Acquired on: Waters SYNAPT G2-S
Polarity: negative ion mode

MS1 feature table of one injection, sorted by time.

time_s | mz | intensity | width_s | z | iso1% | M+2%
363 | 443.226 | 4.4e2 | 9 | - | - | -
364 | 387.161 | 4.2e3 | 5 | 1 | 28 | -
364 | 475.081 | 1.7e3 | 10 | - | - | -
364 | 317.194 | 7.3e2 | 7 | - | - | -
364 | 179.055 | 5.8e2 | 7 | - | - | -
364 | 441.206 | 3.3e2 | 7 | - | - | -
365 | 475.117 | 4.2e3 | 3 | - | - | -
365 | 698.297 | 2.0e3 | 6 | 1 | 32 | -
365 | 507.142 | 1.5e3 | 4 | - | - | -
365 | 684.640 | 8.8e2 | 4 | - | - | -
365 | 435.121 | 4.7e2 | 9 | - | - | -
366 | 213.111 | 2.3e3 | 7 | - | - | -
366 | 438.872 | 7.6e2 | 7 | - | - | -
366 | 909.714 | 6.5e2 | 6 | - | - | -
366 | 690.192 | 4.1e2 | 6 | - | - | -
367 | 438.935 | 1.2e3 | 5 | - | - | -
367 | 438.718 | 1.1e3 | 5 | 3 | 82 | -
367 | 438.772 | 1.0e3 | 6 | - | - | -
367 | 438.918 | 1.0e3 | 6 | - | - | -
367 | 438.694 | 7.9e2 | 7 | - | - | -
367 | 690.117 | 7.6e2 | 6 | 3 | 67 | -
367 | 910.065 | 7.2e2 | 4 | - | - | -
367 | 438.021 | 7.1e2 | 5 | - | - | -
367 | 439.227 | 6.6e2 | 6 | - | - | -
367 | 439.163 | 6.1e2 | 8 | - | - | -
367 | 909.834 | 5.5e2 | 5 | - | - | -
367 | 690.084 | 4.7e2 | 4 | - | - | -
368 | 439.068 | 1.0e3 | 6 | - | - | -
368 | 438.644 | 8.8e2 | 5 | - | - | -
368 | 438.198 | 5.2e2 | 4 | 3 | 83 | -
370 | 402.165 | 3.7e3 | 4 | - | - | -
370 | 438.967 | 6.6e2 | 8 | - | - | -
370 | 439.132 | 6.6e2 | 7 | - | - | -
370 | 439.290 | 6.5e2 | 5 | - | - | -
371 | 387.197 | 3.2e3 | 8 | - | - | -
371 | 439.193 | 7.1e2 | 8 | - | - | -
371 | 439.260 | 5.8e2 | 7 | - | - | -
372 | 381.154 | 4.3e3 | 4 | - | - | -
372 | 698.295 | 2.5e3 | 4 | 2 | 76 | -
372 | 431.222 | 2.2e3 | 5 | - | - | -
